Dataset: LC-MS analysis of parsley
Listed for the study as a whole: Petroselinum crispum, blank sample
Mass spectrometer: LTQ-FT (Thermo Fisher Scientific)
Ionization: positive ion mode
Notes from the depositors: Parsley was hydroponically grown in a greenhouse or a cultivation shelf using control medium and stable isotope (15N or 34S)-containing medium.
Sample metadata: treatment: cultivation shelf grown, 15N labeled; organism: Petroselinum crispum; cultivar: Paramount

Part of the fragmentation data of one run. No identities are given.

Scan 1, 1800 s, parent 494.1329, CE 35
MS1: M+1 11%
476.1317 <100>, 458.1945 <41>, 448.3088 <1>, 440.2846 <6>, 404.1679 <26>
374.1707 <1>, 364.1740 <62>, 363.1242 <2>, 346.0257 <30>, 328.1644 <1>

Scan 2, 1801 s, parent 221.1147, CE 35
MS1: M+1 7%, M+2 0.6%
203.0427 <100>, 185.0299 <27>, 175.0124 <5>, 116.9847 <5>, 90.8810 <41>
72.9724 <3>

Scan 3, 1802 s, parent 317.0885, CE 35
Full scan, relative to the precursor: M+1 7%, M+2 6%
299.1126 <5>, 280.9383 <3>, 276.1180 <2>, 275.2637 <1>, 270.9629 <1>
253.0987 <2>, 195.1051 <2>, 154.9307 <100>, 122.9419 <7>

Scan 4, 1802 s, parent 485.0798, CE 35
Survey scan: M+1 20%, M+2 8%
467.2502 <77>, 466.0757 <6>, 451.8489 <6>, 441.3165 <14>, 413.2328 <8>
366.8981 <13>, 355.2126 <100>, 349.0320 <17>, 336.9831 <21>, 285.1490 <6>

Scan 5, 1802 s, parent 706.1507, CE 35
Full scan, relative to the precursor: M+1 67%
688.4481 <39>, 575.4623 <30>, 568.2850 <100>, 567.2612 <49>, 529.2790 <28>
490.1725 <49>, 487.2770 <25>, 436.2875 <65>, 405.8520 <40>, 315.8234 <25>

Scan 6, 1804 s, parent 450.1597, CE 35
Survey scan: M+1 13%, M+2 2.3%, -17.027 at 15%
431.2716 <19>, 411.9077 <55>, 406.2572 <42>, 403.9889 <23>, 374.3643 <53>
320.1500 <75>, 319.1514 <100>, 302.0018 <44>, 300.8880 <88>, 274.1982 <29>

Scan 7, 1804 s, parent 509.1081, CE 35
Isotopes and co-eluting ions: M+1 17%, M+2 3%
491.1492 <46>, 473.1861 <24>, 463.0968 <4>, 455.1990 <6>, 387.1459 <2>
379.1816 <1>, 351.1982 <3>, 303.2496 <6>, 261.0158 <100>, 170.9342 <64>

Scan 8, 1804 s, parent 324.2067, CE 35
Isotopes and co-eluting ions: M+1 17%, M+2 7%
306.1093 <2>, 268.1376 <100>, 212.1406 <3>

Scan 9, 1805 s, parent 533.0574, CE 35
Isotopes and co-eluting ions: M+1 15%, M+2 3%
514.5654 <2>, 487.0310 <100>, 474.1200 <1>, 457.0362 <23>, 451.0206 <4>
401.1743 <7>, 356.3932 <3>, 355.1439 <14>, 349.0703 <14>, 319.1240 <5>

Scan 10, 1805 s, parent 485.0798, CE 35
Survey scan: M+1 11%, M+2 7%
467.1903 <74>, 466.4639 <7>, 420.2896 <11>, 419.6584 <15>, 413.2886 <9>
367.0429 <16>, 355.2026 <100>, 344.2977 <7>, 337.1085 <16>, 335.2911 <12>

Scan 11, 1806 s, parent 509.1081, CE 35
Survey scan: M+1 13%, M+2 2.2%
491.3492 <42>, 490.7426 <6>, 473.2485 <24>, 463.1298 <3>, 455.2021 <10>
379.2147 <3>, 351.3080 <3>, 303.2141 <6>, 261.0427 <100>, 170.9768 <65>

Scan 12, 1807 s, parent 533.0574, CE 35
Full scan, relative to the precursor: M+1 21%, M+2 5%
515.2257 <3>, 487.0141 <100>, 469.1066 <3>, 457.0444 <17>, 400.9118 <12>
371.1025 <2>, 356.1601 <2>, 355.1483 <9>, 349.0783 <10>, 319.1634 <7>

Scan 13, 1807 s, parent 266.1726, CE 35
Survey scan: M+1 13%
248.2810 <47>, 245.1308 <15>, 234.2397 <8>, 224.8819 <24>, 221.1070 <100>
200.1002 <10>, 188.1044 <7>, 182.9676 <9>, 163.1088 <8>, 122.9850 <10>

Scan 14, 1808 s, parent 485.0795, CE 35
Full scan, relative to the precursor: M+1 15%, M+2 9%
467.2621 <47>, 448.2004 <9>, 441.2809 <10>, 435.8587 <11>, 420.1913 <10>
397.1211 <5>, 355.1439 <100>, 337.0008 <9>, 304.9897 <5>, 287.2926 <10>

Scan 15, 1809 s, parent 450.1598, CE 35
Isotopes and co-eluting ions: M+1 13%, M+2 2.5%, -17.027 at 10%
432.4621 <15>, 414.4132 <14>, 409.6977 <13>, 374.2061 <13>, 356.0988 <61>
338.9228 <49>, 320.8629 <100>, 320.0690 <45>, 319.2895 <37>, 303.0014 <12>

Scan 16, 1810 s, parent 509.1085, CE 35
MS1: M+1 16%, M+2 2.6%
491.2315 <45>, 473.2178 <23>, 445.3142 <2>, 379.1920 <10>, 364.2681 <2>
351.1778 <4>, 303.0023 <6>, 261.0907 <100>, 235.1749 <3>, 171.0106 <68>

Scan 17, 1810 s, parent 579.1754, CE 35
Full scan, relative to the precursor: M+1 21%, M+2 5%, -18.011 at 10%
561.2297 <13>, 449.1674 <53>, 448.4592 <7>, 311.1758 <100>, 310.1801 <8>
269.0911 <84>, 238.9317 <15>, 193.0037 <17>, 181.0260 <16>, 175.0379 <7>

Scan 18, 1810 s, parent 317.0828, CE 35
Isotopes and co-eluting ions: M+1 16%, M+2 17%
308.2739 <1>, 299.1056 <11>, 280.9712 <4>, 276.0938 <2>, 275.2050 <2>
271.1088 <2>, 253.1198 <3>, 195.0677 <20>, 155.0057 <100>, 122.9854 <67>

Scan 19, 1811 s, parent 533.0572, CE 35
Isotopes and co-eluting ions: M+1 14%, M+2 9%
514.9272 <11>, 494.4671 <5>, 487.0458 <100>, 480.3478 <5>, 478.5170 <4>
468.9582 <8>, 457.1309 <15>, 392.4315 <4>, 355.0922 <8>, 349.0461 <20>

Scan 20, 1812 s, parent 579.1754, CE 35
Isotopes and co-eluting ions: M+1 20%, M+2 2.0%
561.3612 <15>, 533.0410 <4>, 449.2267 <47>, 345.0116 <5>, 311.0640 <80>
269.0841 <100>, 239.1102 <10>, 217.0238 <9>, 193.1108 <16>, 174.9695 <5>

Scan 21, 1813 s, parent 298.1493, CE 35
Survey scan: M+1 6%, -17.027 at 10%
288.9833 <2>, 282.1289 <2>, 281.0368 <100>, 280.3423 <31>, 257.0250 <1>
162.9268 <4>, 161.0308 <1>

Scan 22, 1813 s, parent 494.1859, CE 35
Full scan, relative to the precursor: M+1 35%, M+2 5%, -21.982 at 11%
476.9278 <11>, 476.2074 <37>, 339.0459 <57>, 338.2807 <18>, 320.9350 <100>
301.0787 <14>, 300.3639 <14>, 265.1127 <13>, 205.0416 <16>, 162.9314 <27>

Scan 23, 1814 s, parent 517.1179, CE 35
510.3709 <14>, 499.5030 <32>, 498.8707 <21>, 471.2645 <40>, 468.1067 <10>
429.2804 <17>, 385.2966 <26>, 355.2569 <20>, 341.0482 <12>, 178.9968 <100>

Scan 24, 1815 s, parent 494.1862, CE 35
476.2026 <17>, 338.9344 <59>, 320.8500 <100>, 303.0089 <6>, 301.1055 <15>
265.0852 <25>, 247.1043 <14>, 205.0187 <15>, 162.8551 <22>, 144.9985 <11>

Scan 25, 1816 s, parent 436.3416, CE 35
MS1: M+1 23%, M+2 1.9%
427.0194 <2>, 421.7115 <4>, 418.1108 <4>, 391.9076 <4>, 390.9978 <100>
373.0818 <3>, 345.3858 <3>, 304.2317 <2>, 278.1483 <1>, 211.0650 <1>

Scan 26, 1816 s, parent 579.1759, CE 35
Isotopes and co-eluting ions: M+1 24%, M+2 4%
561.3858 <12>, 449.1195 <46>, 417.0701 <11>, 311.1215 <95>, 310.0908 <6>
269.0716 <100>, 239.0046 <12>, 193.0888 <8>, 181.0175 <9>, 175.1248 <6>

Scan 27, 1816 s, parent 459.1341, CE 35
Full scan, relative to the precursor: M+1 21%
453.0172 <1>, 450.1698 <1>, 441.2028 <100>, 436.8096 <2>, 423.2957 <7>
392.6682 <3>, 369.2627 <2>, 337.1893 <2>

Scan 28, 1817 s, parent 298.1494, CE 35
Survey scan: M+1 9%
288.9781 <5>, 282.1136 <7>, 280.9744 <100>, 280.2209 <27>, 270.0938 <4>
265.2018 <2>, 253.0416 <3>, 252.2477 <3>, 245.2278 <1>, 162.9045 <7>

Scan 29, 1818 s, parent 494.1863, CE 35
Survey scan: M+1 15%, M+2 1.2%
338.9675 <77>, 320.9198 <100>, 320.2273 <15>, 318.2286 <10>, 300.9298 <41>
279.2512 <9>, 265.1317 <23>, 247.0629 <24>, 205.0469 <10>, 162.9641 <34>

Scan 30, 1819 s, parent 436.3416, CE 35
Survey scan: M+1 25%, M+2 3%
430.8867 <3>, 427.0106 <3>, 418.9629 <1>, 417.9158 <3>, 391.1086 <100>
363.0503 <1>, 255.3008 <1>, 229.0334 <1>, 215.2637 <1>, 182.1034 <1>

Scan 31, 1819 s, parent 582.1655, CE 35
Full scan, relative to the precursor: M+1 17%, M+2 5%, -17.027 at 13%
424.9137 <23>, 407.1950 <28>, 406.3232 <15>, 405.3081 <22>, 388.9654 <38>
353.0433 <100>, 313.1148 <20>, 248.9622 <88>, 231.0134 <38>, 207.1599 <44>

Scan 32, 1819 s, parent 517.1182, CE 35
499.2440 <35>, 471.1806 <20>, 452.3341 <7>, 451.0489 <27>, 429.2400 <15>
385.1382 <11>, 355.3019 <12>, 341.3316 <11>, 274.8390 <9>, 179.0720 <100>

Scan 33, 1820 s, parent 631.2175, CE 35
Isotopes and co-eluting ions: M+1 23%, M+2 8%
613.5303 <12>, 583.2408 <14>, 499.0090 <33>, 491.0562 <28>, 481.0887 <14>
461.1909 <11>, 450.9875 <100>, 359.2661 <33>, 341.1508 <13>, 329.3421 <19>

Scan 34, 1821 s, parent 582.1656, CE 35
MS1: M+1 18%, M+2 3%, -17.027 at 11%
441.9884 <13>, 424.8730 <15>, 407.0543 <21>, 406.1967 <12>, 389.0689 <42>
353.1227 <100>, 248.8758 <83>, 231.0841 <36>, 207.0686 <22>, 189.0549 <23>

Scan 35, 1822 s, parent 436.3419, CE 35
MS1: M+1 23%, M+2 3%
427.2353 <8>, 419.0695 <2>, 400.2417 <2>, 392.0942 <1>, 391.0661 <100>
353.4214 <1>, 306.2705 <4>, 251.0612 <1>, 193.2248 <1>, 149.0385 <2>

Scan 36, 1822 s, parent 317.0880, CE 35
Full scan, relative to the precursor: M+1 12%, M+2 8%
299.1537 <4>, 281.0380 <1>, 253.0287 <1>, 195.0526 <4>, 154.9663 <100>
153.9752 <2>, 122.9598 <11>

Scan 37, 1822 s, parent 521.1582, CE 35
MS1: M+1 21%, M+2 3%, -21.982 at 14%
503.4009 <6>, 432.3491 <8>, 391.1330 <15>, 270.1952 <4>, 269.1328 <100>
253.1767 <32>, 252.1462 <4>, 238.9926 <18>, 193.0818 <29>, 175.0066 <10>

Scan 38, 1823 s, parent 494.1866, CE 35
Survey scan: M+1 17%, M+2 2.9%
477.2311 <32>, 419.1610 <17>, 365.1960 <100>, 339.9907 <16>, 338.8165 <31>
321.9821 <19>, 320.8834 <66>, 315.1964 <14>, 300.9856 <18>, 162.8566 <26>

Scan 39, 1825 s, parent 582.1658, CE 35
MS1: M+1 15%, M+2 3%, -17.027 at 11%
451.2302 <16>, 442.1144 <16>, 407.2034 <23>, 388.9646 <57>, 353.0706 <71>
335.1848 <14>, 249.0091 <100>, 230.9704 <43>, 207.1082 <27>, 188.9228 <15>

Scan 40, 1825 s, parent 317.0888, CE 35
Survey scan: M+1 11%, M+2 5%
299.0282 <4>, 280.9861 <2>, 271.0879 <2>, 195.0472 <2>, 155.0178 <100>
122.9606 <5>

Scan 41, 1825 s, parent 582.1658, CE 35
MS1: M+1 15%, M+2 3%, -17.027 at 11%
442.1348 <15>, 424.8327 <15>, 407.1868 <26>, 388.9659 <64>, 353.0781 <100>
335.1002 <13>, 250.1480 <16>, 248.9857 <83>, 231.1027 <47>, 207.0887 <31>

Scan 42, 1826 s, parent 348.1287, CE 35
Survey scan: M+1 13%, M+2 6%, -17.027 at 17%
330.9062 <40>, 330.1684 <7>, 328.9091 <3>, 321.3758 <2>, 313.0399 <3>
310.9872 <2>, 271.1051 <2>, 180.0480 <12>, 175.0181 <2>, 169.0148 <100>

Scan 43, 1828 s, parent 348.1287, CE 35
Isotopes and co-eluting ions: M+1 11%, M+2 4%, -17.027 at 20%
334.9512 <2>, 330.8931 <42>, 329.9657 <5>, 313.1859 <6>, 304.1508 <1>
302.0328 <1>, 285.0912 <1>, 180.0177 <11>, 174.9228 <1>, 168.9771 <100>

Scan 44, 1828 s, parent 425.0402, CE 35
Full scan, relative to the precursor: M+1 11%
416.2994 <38>, 406.9951 <100>, 389.1463 <33>, 384.1281 <37>, 381.1801 <14>
367.6851 <7>, 336.1718 <10>, 294.7098 <9>, 279.1666 <12>, 262.1887 <9>

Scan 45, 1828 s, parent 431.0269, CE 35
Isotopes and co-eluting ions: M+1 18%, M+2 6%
413.4504 <3>, 385.0269 <100>, 348.9686 <1>, 338.9487 <25>, 338.2386 <2>
320.9565 <14>, 269.1294 <3>

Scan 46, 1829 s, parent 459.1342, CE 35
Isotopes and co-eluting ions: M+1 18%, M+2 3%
441.1123 <100>, 423.2624 <6>, 413.2092 <1>

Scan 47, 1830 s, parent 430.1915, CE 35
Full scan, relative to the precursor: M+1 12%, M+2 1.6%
412.8430 <6>, 412.1559 <6>, 384.0430 <11>, 383.0208 <2>, 356.2264 <2>
338.9318 <100>, 320.7753 <63>, 303.0716 <2>, 237.0139 <3>, 162.7999 <6>

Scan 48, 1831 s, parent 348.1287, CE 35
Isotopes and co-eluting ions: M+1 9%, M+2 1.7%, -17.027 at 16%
338.1590 <2>, 330.9528 <39>, 330.3139 <10>, 329.3779 <2>, 315.8072 <1>
312.9888 <7>, 186.0311 <3>, 180.0623 <9>, 168.9227 <100>, 125.0013 <2>

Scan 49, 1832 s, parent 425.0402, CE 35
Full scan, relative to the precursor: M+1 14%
416.2324 <17>, 415.3658 <46>, 407.2138 <100>, 406.1173 <28>, 389.0391 <28>
384.2458 <14>, 381.3389 <13>, 378.8464 <13>, 336.0558 <14>, 331.1512 <12>

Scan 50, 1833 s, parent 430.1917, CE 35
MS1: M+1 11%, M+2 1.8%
412.7461 <11>, 411.7828 <2>, 384.0226 <4>, 356.2346 <1>, 338.8571 <100>
320.9846 <57>, 320.3028 <12>, 302.9159 <4>, 236.9410 <4>, 144.8808 <2>

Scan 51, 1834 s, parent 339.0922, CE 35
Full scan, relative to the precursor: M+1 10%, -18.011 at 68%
330.3078 <9>, 321.2612 <100>, 318.1738 <8>, 303.1457 <25>, 293.0541 <28>
261.0734 <7>, 223.1605 <9>, 205.1043 <6>, 162.9952 <28>, 116.9480 <6>

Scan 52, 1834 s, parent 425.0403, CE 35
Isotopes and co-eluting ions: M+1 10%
415.9677 <23>, 415.2900 <25>, 407.1661 <100>, 406.3321 <15>, 389.2210 <25>
381.1528 <20>, 379.0956 <38>, 336.1435 <21>, 304.2012 <14>, 262.9962 <13>

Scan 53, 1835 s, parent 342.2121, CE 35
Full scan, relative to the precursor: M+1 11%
333.2598 <9>, 324.2852 <22>, 323.2856 <3>, 321.3720 <3>, 318.8832 <3>
297.2630 <2>, 254.1946 <3>, 247.2677 <2>, 164.8258 <3>, 135.0108 <100>

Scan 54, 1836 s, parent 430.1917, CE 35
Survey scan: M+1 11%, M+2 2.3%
412.9492 <8>, 412.1062 <5>, 410.9261 <2>, 338.8767 <100>, 321.0331 <57>
320.3821 <16>, 302.8884 <5>, 236.8135 <4>, 162.9336 <5>, 144.9987 <2>

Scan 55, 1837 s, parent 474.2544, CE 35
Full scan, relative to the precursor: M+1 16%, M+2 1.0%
465.3601 <8>, 456.4146 <6>, 397.4830 <6>, 391.2630 <5>, 384.2653 <6>
348.9869 <4>, 342.1467 <9>, 267.0318 <3>, 178.0961 <4>, 135.0702 <100>

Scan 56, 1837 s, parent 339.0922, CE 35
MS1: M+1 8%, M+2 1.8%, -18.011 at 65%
320.8397 <100>, 316.3247 <2>, 303.1097 <10>, 293.1953 <2>, 279.0924 <4>
275.1114 <5>, 216.2335 <2>, 205.0652 <7>, 162.9665 <25>, 149.0625 <2>

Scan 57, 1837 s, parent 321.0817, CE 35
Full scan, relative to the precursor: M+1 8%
312.1650 <6>, 303.0499 <100>, 285.1229 <12>, 243.1337 <5>, 189.1264 <6>
162.9154 <25>, 158.8541 <5>, 144.9774 <20>, 140.9543 <5>, 126.8380 <10>

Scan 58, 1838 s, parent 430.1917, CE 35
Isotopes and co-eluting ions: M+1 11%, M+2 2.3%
413.1665 <9>, 412.4508 <11>, 385.0392 <52>, 339.9842 <17>, 338.8951 <100>
321.9809 <12>, 320.9109 <49>, 320.2173 <4>, 236.9082 <4>, 162.9101 <4>

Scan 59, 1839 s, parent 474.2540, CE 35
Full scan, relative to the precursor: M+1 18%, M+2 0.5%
409.9387 <4>, 384.3492 <3>, 342.3039 <7>, 296.8003 <24>, 294.9758 <16>
266.8799 <17>, 261.0829 <5>, 240.9481 <4>, 178.1934 <3>, 134.9876 <100>

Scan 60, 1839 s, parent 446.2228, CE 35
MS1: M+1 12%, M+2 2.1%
436.9223 <6>, 343.0944 <2>, 313.3470 <4>, 297.0209 <15>, 296.2950 <39>
284.1127 <2>, 267.1598 <6>, 138.9560 <3>, 134.9867 <100>

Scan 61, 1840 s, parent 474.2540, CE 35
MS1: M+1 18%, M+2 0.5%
466.3288 <54>, 457.4415 <18>, 456.6980 <20>, 429.2183 <11>, 296.7684 <38>
295.0461 <14>, 292.8224 <17>, 266.8673 <31>, 136.0623 <14>, 134.9825 <100>

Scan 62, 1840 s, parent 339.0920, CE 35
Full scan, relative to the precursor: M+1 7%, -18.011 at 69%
330.2112 <6>, 321.1723 <74>, 320.2781 <100>, 303.1075 <13>, 302.1887 <5>
293.2745 <12>, 176.9237 <8>, 162.9679 <29>, 159.0163 <9>, 144.9883 <6>

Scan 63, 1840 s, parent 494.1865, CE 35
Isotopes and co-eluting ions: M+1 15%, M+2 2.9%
476.7737 <18>, 356.1788 <7>, 338.8758 <68>, 320.8475 <100>, 301.0240 <23>
279.0128 <7>, 265.1400 <10>, 204.9729 <9>, 162.9673 <15>, 145.0470 <7>

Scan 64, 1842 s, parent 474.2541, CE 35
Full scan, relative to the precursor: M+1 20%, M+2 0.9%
358.4229 <2>, 342.1956 <9>, 266.7848 <16>, 258.8849 <3>, 240.7867 <3>
223.1268 <3>, 178.0486 <10>, 174.8716 <2>, 168.9264 <2>, 135.0803 <100>

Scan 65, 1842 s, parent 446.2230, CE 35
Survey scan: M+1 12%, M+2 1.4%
437.2647 <2>, 428.7838 <14>, 402.1753 <3>, 343.2882 <3>, 296.8151 <63>
295.1468 <2>, 284.2331 <2>, 283.0498 <2>, 266.9763 <11>, 135.0355 <100>

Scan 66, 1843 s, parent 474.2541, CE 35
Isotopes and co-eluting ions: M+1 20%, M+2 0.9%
466.1375 <12>, 457.1097 <28>, 390.1063 <6>, 342.2598 <17>, 296.6876 <40>
295.0499 <8>, 293.2488 <5>, 234.9938 <8>, 136.0394 <19>, 135.0401 <100>

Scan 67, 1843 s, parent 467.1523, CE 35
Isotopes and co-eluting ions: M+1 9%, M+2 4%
449.2765 <100>, 443.4096 <36>, 431.2968 <12>, 421.0497 <14>, 418.7944 <14>
378.9420 <32>, 363.3873 <22>, 335.2672 <44>, 318.6690 <45>, 282.0991 <24>

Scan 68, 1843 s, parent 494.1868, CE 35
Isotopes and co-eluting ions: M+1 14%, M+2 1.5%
476.4943 <24>, 364.1625 <8>, 338.8784 <54>, 320.9266 <100>, 300.7836 <27>
279.2260 <7>, 265.2258 <5>, 247.0269 <11>, 205.1294 <8>, 163.0174 <20>

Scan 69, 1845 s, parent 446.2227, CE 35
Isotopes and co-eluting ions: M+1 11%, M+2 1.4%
436.9402 <6>, 424.3028 <5>, 298.8722 <3>, 296.7891 <35>, 294.9476 <5>
266.9202 <10>, 259.1328 <2>, 252.0352 <6>, 149.9168 <2>, 135.0187 <100>

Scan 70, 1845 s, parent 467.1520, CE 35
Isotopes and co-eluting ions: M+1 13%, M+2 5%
449.3236 <100>, 431.2580 <12>, 385.0100 <20>, 381.1198 <22>, 336.8778 <13>
335.2026 <16>, 319.0602 <15>, 301.2210 <11>, 249.1972 <12>

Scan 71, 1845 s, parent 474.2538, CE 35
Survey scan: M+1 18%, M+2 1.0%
466.0976 <4>, 457.2939 <18>, 342.2739 <8>, 296.7841 <25>, 296.0617 <11>
294.9774 <11>, 293.1192 <6>, 258.9000 <6>, 136.0829 <10>, 135.0503 <100>

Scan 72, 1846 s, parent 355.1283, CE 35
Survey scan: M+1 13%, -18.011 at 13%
337.1588 <100>, 331.0246 <2>, 309.1894 <1>, 307.0740 <4>, 295.0560 <2>
279.1076 <3>

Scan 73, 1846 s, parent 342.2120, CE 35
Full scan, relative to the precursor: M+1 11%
333.0368 <2>, 324.8276 <2>, 324.1463 <12>, 313.2572 <3>, 305.7505 <1>
301.1996 <2>, 296.9972 <2>, 296.3245 <4>, 218.1424 <1>, 135.0270 <100>

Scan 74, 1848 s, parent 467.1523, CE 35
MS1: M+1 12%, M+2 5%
458.0279 <35>, 453.2789 <17>, 449.1574 <100>, 431.2235 <27>, 385.1273 <44>
374.7237 <21>, 351.0384 <34>, 335.2480 <52>, 291.1430 <42>, 187.1022 <20>

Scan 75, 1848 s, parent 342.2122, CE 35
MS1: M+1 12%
333.2838 <2>, 324.3311 <3>, 323.3786 <1>, 296.8248 <4>, 134.9638 <100>

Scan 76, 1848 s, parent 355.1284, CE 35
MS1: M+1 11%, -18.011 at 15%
337.0810 <100>, 331.1376 <2>, 326.3136 <2>, 319.0243 <1>, 314.1340 <1>
307.0967 <5>, 295.2163 <2>, 291.2535 <2>, 279.0405 <4>, 253.1001 <4>

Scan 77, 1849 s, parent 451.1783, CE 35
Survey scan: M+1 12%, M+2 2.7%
414.8811 <1>, 375.2622 <2>, 361.2339 <6>, 321.2760 <27>, 320.3966 <7>
319.2529 <100>, 317.1702 <7>, 303.1271 <5>, 275.0637 <6>, 156.9695 <4>

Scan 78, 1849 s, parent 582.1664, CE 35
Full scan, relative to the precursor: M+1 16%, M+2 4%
447.2656 <26>, 407.0509 <29>, 388.9728 <55>, 371.0165 <17>, 353.1484 <76>
323.3203 <17>, 249.1257 <100>, 230.9868 <52>, 207.1821 <28>, 188.9592 <14>

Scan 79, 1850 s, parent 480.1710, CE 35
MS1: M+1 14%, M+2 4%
462.9283 <24>, 462.2477 <42>, 461.4115 <100>, 460.6717 <13>, 435.2297 <14>
350.4138 <18>, 349.2927 <19>, 332.2916 <42>, 331.2209 <19>, 317.2565 <10>

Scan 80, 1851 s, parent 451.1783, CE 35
433.2595 <5>, 409.7264 <1>, 405.1302 <1>, 375.3783 <1>, 361.2174 <6>
321.1143 <31>, 319.2805 <100>, 317.1924 <7>, 303.2025 <2>, 275.1230 <8>

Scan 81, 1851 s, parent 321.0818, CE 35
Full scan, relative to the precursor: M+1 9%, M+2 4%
312.2441 <12>, 303.0575 <100>, 284.8549 <9>, 280.0800 <5>, 189.0381 <3>
181.1375 <3>, 162.8282 <19>, 144.8909 <14>, 140.9431 <3>, 127.0248 <3>

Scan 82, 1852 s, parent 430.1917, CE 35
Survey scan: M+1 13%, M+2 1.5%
413.2850 <6>, 412.6580 <8>, 394.6616 <3>, 385.0343 <100>, 340.0297 <13>
338.9564 <87>, 338.3364 <12>, 321.9975 <8>, 320.8720 <51>, 320.0771 <3>

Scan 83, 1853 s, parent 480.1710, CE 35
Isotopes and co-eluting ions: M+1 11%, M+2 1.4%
470.2239 <7>, 462.3783 <78>, 461.3440 <100>, 459.0504 <7>, 445.1055 <30>
436.6839 <12>, 349.2032 <20>, 332.1393 <32>, 331.2366 <84>, 311.2081 <8>

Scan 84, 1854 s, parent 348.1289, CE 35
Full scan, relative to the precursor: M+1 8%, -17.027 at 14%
339.0778 <7>, 330.9195 <46>, 330.2272 <10>, 329.2125 <6>, 313.0638 <6>
301.2962 <3>, 282.7561 <2>, 257.9335 <2>, 180.0848 <10>, 168.9352 <100>

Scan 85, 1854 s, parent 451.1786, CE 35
433.2034 <2>, 375.0757 <2>, 361.3019 <4>, 321.9621 <1>, 321.1150 <18>
320.3224 <6>, 319.1807 <100>, 317.1955 <7>, 275.0983 <7>, 156.9884 <1>

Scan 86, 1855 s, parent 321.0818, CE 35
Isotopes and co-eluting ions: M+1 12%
312.2057 <14>, 303.0573 <100>, 298.2894 <10>, 290.3604 <6>, 285.0670 <10>
280.0117 <5>, 258.2529 <7>, 181.0246 <4>, 163.0101 <30>, 145.0338 <22>

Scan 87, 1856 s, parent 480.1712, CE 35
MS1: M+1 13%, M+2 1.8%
470.9062 <9>, 462.3088 <67>, 461.3196 <100>, 452.6680 <10>, 445.0150 <13>
444.1507 <22>, 427.1739 <9>, 415.3352 <11>, 349.0669 <12>, 331.2261 <35>

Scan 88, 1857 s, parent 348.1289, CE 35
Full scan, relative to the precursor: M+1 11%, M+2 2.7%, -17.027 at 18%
335.3849 <2>, 330.8607 <60>, 316.0714 <4>, 313.0905 <3>, 302.2360 <3>
262.2722 <3>, 207.1991 <3>, 202.9912 <3>, 180.0807 <13>, 169.0042 <100>

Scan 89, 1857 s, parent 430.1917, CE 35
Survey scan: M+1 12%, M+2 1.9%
413.1377 <13>, 412.3796 <8>, 385.0521 <72>, 339.8810 <23>, 338.8915 <100>
321.9967 <13>, 320.9338 <53>, 320.2900 <8>, 236.9236 <6>, 162.8787 <5>

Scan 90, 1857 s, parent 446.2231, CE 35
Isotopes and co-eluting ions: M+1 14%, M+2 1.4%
431.9084 <7>, 429.2791 <24>, 341.3293 <6>, 307.1201 <6>, 297.8468 <25>
296.7621 <34>, 296.0227 <13>, 267.1203 <15>, 136.0644 <10>, 135.0337 <100>

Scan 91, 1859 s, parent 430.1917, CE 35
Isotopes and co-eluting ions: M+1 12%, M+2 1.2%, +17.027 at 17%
412.8325 <6>, 412.0972 <7>, 338.9093 <100>, 338.2904 <17>, 320.9471 <62>
320.2479 <11>, 303.0228 <4>, 236.9401 <4>, 162.9616 <7>, 145.0426 <2>

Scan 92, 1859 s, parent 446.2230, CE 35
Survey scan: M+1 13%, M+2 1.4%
438.4324 <5>, 429.2995 <17>, 385.2503 <6>, 349.0991 <4>, 307.2000 <5>
296.7994 <38>, 295.8945 <12>, 285.1583 <8>, 135.9450 <20>, 135.0643 <100>

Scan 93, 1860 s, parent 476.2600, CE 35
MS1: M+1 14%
467.3753 <23>, 345.8831 <58>, 314.2741 <20>, 312.2587 <37>, 311.0908 <22>
297.7858 <52>, 182.0781 <52>, 181.1453 <63>, 136.0152 <30>, 135.1075 <100>

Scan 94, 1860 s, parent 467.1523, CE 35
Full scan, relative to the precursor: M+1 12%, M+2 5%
459.2737 <26>, 450.5117 <100>, 431.1966 <20>, 426.1242 <33>, 410.4934 <33>
407.3047 <22>, 357.0368 <47>, 337.1103 <22>, 336.3279 <54>, 210.7655 <31>

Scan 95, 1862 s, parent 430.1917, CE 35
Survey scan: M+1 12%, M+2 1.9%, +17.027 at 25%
412.8536 <9>, 412.0329 <2>, 338.9698 <100>, 338.3248 <15>, 320.9323 <67>
320.2605 <9>, 302.9223 <4>, 237.1253 <2>, 162.9129 <6>, 145.0578 <2>

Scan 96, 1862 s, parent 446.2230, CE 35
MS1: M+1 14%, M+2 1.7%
437.8995 <8>, 429.4110 <10>, 393.3656 <7>, 349.1035 <4>, 298.9164 <9>
296.8956 <42>, 296.1574 <9>, 285.3248 <10>, 135.9626 <24>, 134.9520 <100>

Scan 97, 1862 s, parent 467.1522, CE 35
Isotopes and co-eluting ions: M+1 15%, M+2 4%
459.5007 <100>, 450.3293 <91>, 449.2210 <33>, 422.2900 <41>, 420.9434 <50>
402.2721 <84>, 380.8701 <30>, 361.0665 <33>, 359.3470 <36>, 317.2611 <33>

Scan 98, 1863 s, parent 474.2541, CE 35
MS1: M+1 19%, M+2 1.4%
459.1799 <48>, 458.2340 <88>, 344.2425 <21>, 296.2777 <32>, 267.1514 <26>
261.1396 <25>, 182.1788 <24>, 181.0397 <32>, 135.9754 <62>, 134.9856 <100>

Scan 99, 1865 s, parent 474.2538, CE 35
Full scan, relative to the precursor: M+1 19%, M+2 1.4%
447.4079 <3>, 425.1779 <2>, 365.1216 <3>, 342.3063 <7>, 296.7709 <25>
295.0211 <15>, 266.8304 <25>, 258.7460 <10>, 178.0702 <13>, 135.0449 <100>

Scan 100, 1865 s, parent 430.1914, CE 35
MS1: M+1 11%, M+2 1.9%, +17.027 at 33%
412.9246 <13>, 412.1142 <3>, 394.7964 <2>, 384.2005 <2>, 338.9043 <100>
320.8972 <71>, 302.9972 <4>, 254.1621 <2>, 236.9865 <3>, 162.8289 <5>

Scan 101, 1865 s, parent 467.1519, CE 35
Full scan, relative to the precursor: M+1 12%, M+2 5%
452.0721 <23>, 450.3656 <38>, 448.9983 <36>, 407.0812 <33>, 403.0404 <100>
394.2773 <27>, 381.0699 <22>, 335.1693 <36>, 333.3051 <34>, 301.7666 <45>

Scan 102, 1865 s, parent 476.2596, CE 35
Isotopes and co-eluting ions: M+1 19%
467.0950 <80>, 458.9363 <34>, 458.2114 <62>, 454.8026 <32>, 440.4764 <34>
345.3528 <36>, 328.3252 <51>, 312.2054 <82>, 181.9821 <100>, 135.0207 <80>

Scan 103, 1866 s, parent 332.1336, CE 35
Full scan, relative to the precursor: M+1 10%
315.0375 <14>, 314.2449 <13>, 290.8963 <8>, 278.9673 <76>, 261.0695 <49>
219.0582 <100>, 180.0481 <66>, 170.0060 <23>, 152.9568 <7>, 144.9613 <8>

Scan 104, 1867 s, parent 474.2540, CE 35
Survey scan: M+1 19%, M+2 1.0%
461.3713 <7>, 430.2572 <3>, 342.2385 <4>, 340.3735 <5>, 296.8565 <17>
294.9869 <7>, 266.7305 <17>, 258.9627 <3>, 178.1244 <11>, 135.0219 <100>

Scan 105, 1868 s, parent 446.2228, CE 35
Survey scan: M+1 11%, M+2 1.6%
429.1749 <18>, 428.1813 <9>, 415.8672 <6>, 399.4655 <6>, 374.9034 <5>
330.3962 <3>, 294.1107 <3>, 232.2233 <4>, 221.9468 <4>, 135.0424 <100>

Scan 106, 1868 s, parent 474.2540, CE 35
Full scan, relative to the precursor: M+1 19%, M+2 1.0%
457.3670 <24>, 426.3897 <5>, 345.0213 <39>, 311.1821 <56>, 297.8968 <5>
266.8864 <18>, 181.0493 <62>, 163.1822 <5>, 135.9661 <14>, 135.0240 <100>

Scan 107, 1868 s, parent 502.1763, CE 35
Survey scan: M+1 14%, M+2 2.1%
424.9677 <100>, 423.8108 <4>, 407.1164 <31>, 406.4791 <12>, 388.9299 <23>
320.8890 <5>, 303.0247 <6>, 290.9508 <14>, 248.8269 <15>, 230.9854 <14>

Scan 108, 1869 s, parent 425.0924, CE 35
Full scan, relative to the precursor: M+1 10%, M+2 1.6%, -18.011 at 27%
416.1227 <39>, 407.1819 <100>, 406.3089 <39>, 389.1227 <36>, 361.2090 <31>
360.3394 <19>, 353.1885 <18>, 260.9424 <20>, 235.2047 <18>, 233.0591 <25>

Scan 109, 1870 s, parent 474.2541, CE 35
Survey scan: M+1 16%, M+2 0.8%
454.0009 <5>, 419.7990 <6>, 415.2815 <6>, 409.1972 <7>, 342.1324 <9>
325.2426 <5>, 310.1519 <8>, 296.9085 <6>, 266.8243 <14>, 135.0368 <100>

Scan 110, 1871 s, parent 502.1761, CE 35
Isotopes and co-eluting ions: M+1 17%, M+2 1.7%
424.7759 <100>, 407.1418 <41>, 406.4900 <21>, 388.9267 <24>, 320.8351 <8>
302.9457 <12>, 290.9216 <23>, 273.0766 <5>, 248.9469 <18>, 230.9329 <24>

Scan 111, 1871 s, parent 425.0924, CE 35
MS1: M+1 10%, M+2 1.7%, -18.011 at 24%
411.9209 <5>, 407.7711 <9>, 407.0079 <100>, 406.2183 <15>, 389.0698 <32>
379.3379 <8>, 320.9764 <5>, 269.2738 <5>, 235.1319 <8>, 160.8980 <5>

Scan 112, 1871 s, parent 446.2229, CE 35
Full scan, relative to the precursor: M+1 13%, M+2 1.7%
437.2592 <9>, 433.8738 <14>, 428.9685 <26>, 428.2138 <22>, 422.8030 <23>
414.2595 <12>, 409.8673 <16>, 386.2401 <13>, 324.6938 <8>, 135.0150 <100>

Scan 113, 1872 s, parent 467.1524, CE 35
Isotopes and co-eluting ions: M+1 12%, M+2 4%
459.5617 <13>, 449.1644 <100>, 448.2903 <31>, 405.2837 <14>, 359.2198 <13>
337.1745 <59>, 333.1051 <20>, 319.3884 <54>, 275.0635 <22>, 207.2628 <14>

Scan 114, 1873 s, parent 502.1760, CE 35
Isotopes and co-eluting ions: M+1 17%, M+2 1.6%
424.9536 <100>, 424.2751 <8>, 407.0448 <69>, 389.0216 <26>, 326.1107 <5>
302.9685 <7>, 291.0203 <16>, 260.9236 <6>, 248.9492 <18>, 230.9605 <20>

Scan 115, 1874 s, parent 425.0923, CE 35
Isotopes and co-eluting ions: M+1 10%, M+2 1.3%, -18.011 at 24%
416.1269 <20>, 407.4344 <32>, 406.7080 <100>, 389.0089 <32>, 381.2828 <8>
319.1579 <8>, 277.0748 <6>, 235.1216 <20>, 233.2090 <13>, 231.1644 <8>

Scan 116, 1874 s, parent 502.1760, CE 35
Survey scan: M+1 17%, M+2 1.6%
485.2701 <12>, 425.9068 <47>, 424.8932 <100>, 407.9975 <27>, 406.9559 <67>
389.0884 <24>, 292.0766 <11>, 291.0879 <26>, 248.8784 <31>, 230.8576 <32>

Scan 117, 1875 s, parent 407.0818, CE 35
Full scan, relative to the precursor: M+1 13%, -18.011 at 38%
398.4569 <14>, 389.0413 <100>, 371.0967 <28>, 360.9765 <9>, 347.0298 <8>
319.2694 <8>, 273.1074 <26>, 231.0382 <11>, 213.0456 <6>, 126.9300 <28>

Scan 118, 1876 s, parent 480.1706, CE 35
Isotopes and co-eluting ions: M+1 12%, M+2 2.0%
461.8297 <48>, 443.9040 <26>, 350.1917 <100>, 349.1554 <65>, 335.7273 <13>
326.0308 <12>, 318.1892 <23>, 310.2117 <15>, 248.9574 <18>, 179.9269 <20>
